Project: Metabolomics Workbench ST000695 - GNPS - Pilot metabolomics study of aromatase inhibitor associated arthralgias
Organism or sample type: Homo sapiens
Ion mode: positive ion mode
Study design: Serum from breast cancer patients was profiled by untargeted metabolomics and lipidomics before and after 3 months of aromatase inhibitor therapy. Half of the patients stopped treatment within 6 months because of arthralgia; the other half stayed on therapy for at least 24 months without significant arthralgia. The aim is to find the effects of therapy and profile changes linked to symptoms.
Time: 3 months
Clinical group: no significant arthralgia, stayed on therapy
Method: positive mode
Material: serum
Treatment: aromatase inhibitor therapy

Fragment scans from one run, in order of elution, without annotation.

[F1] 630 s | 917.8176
59.064	2
611.880	4
612.885	46
613.891	100
614.895	11
917.816	21

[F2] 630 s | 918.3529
611.898	3
612.885	23
613.889	100
614.898	22
615.892	2
915.399	2
918.348	76

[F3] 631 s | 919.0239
612.885	6
613.891	83
614.895	100
615.898	7
916.395	1

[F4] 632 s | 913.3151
264.269	2
591.534	9
592.537	6
607.851	2
608.860	22
609.864	28
610.871	21
611.878	15
612.884	9
613.519	2
613.886	4
614.524	2
625.519	2
626.521	2
894.861	6
895.867	5
896.779	3
913.321	100

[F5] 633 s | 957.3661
59.063	6
100.112	3
503.174	1
603.527	1
604.539	1
763.593	1
939.904	1
942.186	1
957.362	100

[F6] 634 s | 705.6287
59.063	36
135.123	2
161.132	4
175.146	2
184.071	5
185.076	2
195.036	6
215.175	2
219.211	2
247.243	6
257.232	3
259.246	5
273.260	3
326.229	2
369.353	41
687.483	2
687.503	2
705.627	100

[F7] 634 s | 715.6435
135.117	2
147.116	2
161.132	2
175.149	1
233.226	1
243.211	2
259.243	1
287.273	1
369.352	80
370.356	100
698.594	3

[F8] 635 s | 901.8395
339.290	3
577.518	19
578.522	32
579.530	6
580.536	9
599.502	9
600.507	20
601.518	49
602.522	100
603.534	33
604.538	67
605.552	4
606.552	8
627.533	8
628.538	20
866.762	5
884.777	33
898.909	3

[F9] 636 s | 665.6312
121.100	2
135.117	2
147.117	2
148.121	2
149.134	1
161.133	3
162.135	1
179.177	1
205.193	1
233.224	1
243.213	2
244.214	2
247.243	1
367.334	4
368.338	8
369.353	67
370.356	100
648.596	1

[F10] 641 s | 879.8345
576.507	5
577.513	20
578.521	62
579.526	100
580.529	79
581.541	7
582.542	5
603.534	6
604.536	29
605.541	65
606.543	57
607.556	2
608.561	2
862.785	6
876.978	2

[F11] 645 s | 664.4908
121.102	4
163.150	5
165.158	1
367.325	8
369.350	100
440.234	4
611.384	8
611.412	5
629.361	5
629.384	13
629.545	13
646.476	8
646.661	5
647.542	21
664.489	5

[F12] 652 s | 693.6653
135.117	1
147.117	2
161.132	3
175.149	1
215.179	1
233.226	1
243.211	1
259.240	1
287.272	1
369.352	74
370.355	100
676.603	1

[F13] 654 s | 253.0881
59.064	44
88.939	2
114.954	2
116.969	71
134.978	5
152.991	2
195.038	100
253.090	12

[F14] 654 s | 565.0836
116.969	2
184.856	1
195.036	19
268.950	2
295.004	1
310.999	3
329.008	11
353.045	3
369.865	1
371.054	100
547.081	1
565.081	12

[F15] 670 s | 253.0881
59.063	39
88.938	2
114.952	2
116.968	65
134.979	5
152.990	2
195.037	100
253.090	12

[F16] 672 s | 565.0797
116.969	2
195.036	24
268.951	2
310.997	5
329.007	12
353.044	3
371.055	100
565.082	10

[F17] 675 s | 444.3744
59.063	51
129.049	4
185.115	12
195.039	8
250.179	12
257.241	5
384.171	3
384.221	21
386.196	3
386.233	5
409.291	4
409.369	4
427.275	4
427.309	16
427.357	3
427.372	9
427.398	10
444.380	100

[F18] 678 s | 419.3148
59.065	4
71.087	16
85.103	8
127.148	15
149.024	68
167.038	8
195.034	19
217.021	7
232.972	5
275.168	16
293.170	9
298.903	4
314.985	22
334.162	6
358.945	9
361.216	9
384.240	4
419.312	100

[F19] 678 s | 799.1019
184.075	1
217.018	55
393.036	4
411.045	100
525.489	1
552.496	1
587.067	5
605.074	32
737.111	1
781.083	1
799.099	20

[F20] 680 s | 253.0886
59.063	41
88.938	2
114.952	2
116.968	68
134.979	5
152.989	2
195.036	100
253.089	12

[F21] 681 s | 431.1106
116.968	14
134.979	3
195.036	63
237.083	100
431.111	10

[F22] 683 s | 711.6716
59.063	45
116.966	2
217.015	11
237.080	1
251.209	5
438.374	3
475.419	2
517.300	4
640.426	8
676.436	17
676.459	11
676.632	15
693.688	17
694.441	6
694.476	13
711.681	100

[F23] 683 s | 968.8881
369.353	7
575.506	2
577.519	1
599.502	9
601.512	2
603.532	2
619.601	2
625.525	2
645.598	1
669.574	1
669.621	19
671.581	6
671.634	52
673.636	3
673.665	4
774.637	1
951.864	23
968.884	100

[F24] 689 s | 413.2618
148.887	4
195.036	5
217.020	6
218.020	4
219.023	7
219.065	2
232.983	42
250.994	11
286.990	2
293.005	51
301.139	2
311.015	13
353.023	7
353.056	2
353.075	3
396.267	5
396.388	3
413.267	100

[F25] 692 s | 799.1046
217.018	56
393.036	3
411.047	100
524.474	1
587.061	4
605.073	29
799.099	17

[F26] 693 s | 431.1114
116.968	14
134.978	3
152.988	1
195.036	63
237.083	100
431.111	9

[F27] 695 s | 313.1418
59.065	8
91.055	94
105.031	14
110.068	2
119.090	3
136.089	2
149.024	100
165.053	2
187.025	2
205.085	40
226.989	16
240.130	3
240.174	3
260.181	4
269.032	32
295.228	8
296.194	29
313.144	22

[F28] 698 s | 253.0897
59.063	43
88.937	3
114.953	2
116.968	64
134.979	6
152.990	2
195.037	100
253.090	12

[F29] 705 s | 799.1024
217.018	58
393.037	3
411.047	100
587.060	5
605.075	31
799.103	18

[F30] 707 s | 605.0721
217.018	100
217.106	1
393.035	1
411.047	89
605.072	11

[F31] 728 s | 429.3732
59.064	2
116.968	2
149.095	2
163.111	4
165.091	19
177.093	2
193.058	2
195.036	11
205.121	3
219.137	2
234.990	2
235.070	4
268.263	2
329.006	2
371.055	15
371.162	2
383.330	10
429.372	100

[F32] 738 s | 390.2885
116.968	42
117.971	14
134.978	6
135.982	2
152.989	2
195.036	96
196.039	100
279.232	4
329.960	2
330.008	2
336.253	4
349.057	2
354.264	12
355.287	8
372.058	41
372.272	4
373.311	5
390.283	11

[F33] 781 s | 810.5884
184.073	14
523.466	1
537.487	6
551.502	4
565.518	1
627.531	1
751.519	1
751.580	1
807.977	1
810.597	100

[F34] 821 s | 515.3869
59.063	11
59.074	3
116.968	5
195.035	24
217.018	13
237.083	19
239.000	32
321.238	7
437.208	8
454.964	3
455.008	75
455.111	1
455.223	9
457.095	2
457.110	9
498.444	2
498.461	4
515.384	100

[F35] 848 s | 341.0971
59.063	3
99.008	2
104.991	2
117.019	1
152.062	5
165.070	3
166.079	2
217.018	1
228.093	1
229.042	5
236.992	1
247.045	3
251.047	2
259.065	63
265.063	1
280.938	6
280.960	4
341.095	100

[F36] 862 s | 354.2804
59.052	22
87.046	15
103.076	27
117.091	11
175.132	28
203.127	7
210.864	7
233.990	11
276.936	6
279.157	10
294.009	10
309.225	14
312.973	34
319.266	6
336.181	16
337.179	8
337.221	68
354.283	100

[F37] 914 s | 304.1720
69.035	7
69.071	3
98.977	3
104.992	2
111.119	6
113.060	100
183.955	3
199.170	7
241.155	2
262.982	6
268.152	1
269.152	2
269.175	1
269.210	3
286.166	3
286.217	3
287.150	20
287.222	6

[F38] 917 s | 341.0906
59.062	4
91.056	3
104.994	2
152.064	5
165.070	3
167.090	1
217.016	2
229.041	3
251.042	2
259.064	54
265.064	3
280.914	2
280.931	1
280.955	4
296.289	1
323.206	2
324.207	4
341.095	100

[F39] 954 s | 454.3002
87.045	1
101.062	12
115.075	1
149.025	4
195.038	1
217.018	19
217.142	1
218.020	10
259.063	37
260.067	52
333.969	3
394.141	1
394.168	2
394.250	3
413.268	24
437.257	4
437.424	2
454.301	100

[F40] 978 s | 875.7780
59.065	3
195.040	1
575.500	10
576.502	8
576.518	4
577.517	4
578.525	13
601.516	3
601.539	1
602.519	9
604.531	1
604.547	3
858.740	5
875.782	100

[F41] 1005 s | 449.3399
59.063	63
116.970	4
195.035	28
196.038	8
197.039	4
217.017	11
232.985	6
238.998	3
253.089	7
254.095	4
254.971	12
255.093	11
255.191	3
272.978	4
344.995	4
388.989	2
431.277	4
449.345	100

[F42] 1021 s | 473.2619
59.064	12
116.969	18
134.978	5
152.991	2
195.036	100
217.018	2
237.084	93
279.095	22
310.941	2
388.214	3
410.156	3
412.947	3
412.962	2
412.982	2
413.023	2
413.057	3
415.068	2
473.261	72

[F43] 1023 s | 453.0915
217.017	34
259.065	100
332.958	4
390.221	1
453.094	31

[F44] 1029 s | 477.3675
59.063	46
116.969	6
195.036	61
217.020	13
283.220	11
334.953	13
345.092	7
363.315	7
372.969	4
392.160	7
416.944	7
416.964	11
460.294	59
477.370	100

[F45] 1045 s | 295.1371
59.063	1
114.953	1
116.968	46
134.979	6
152.990	2
195.036	88
196.040	1
237.083	100
295.135	4

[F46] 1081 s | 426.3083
59.053	6
87.048	4
101.061	38
117.089	5
159.103	5
175.128	4
195.035	14
217.145	10
243.948	11
278.854	8
305.961	5
345.953	4
351.190	4
365.975	7
409.235	14
409.280	93
409.397	8
426.303	100

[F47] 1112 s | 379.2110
149.024	23
154.935	14
172.943	12
214.954	100
216.951	16
251.198	19
256.964	24
257.000	14
257.966	14
258.940	19
258.964	30
275.009	14
298.949	17
308.220	18
318.969	11
326.229	58
344.243	20
362.250	48
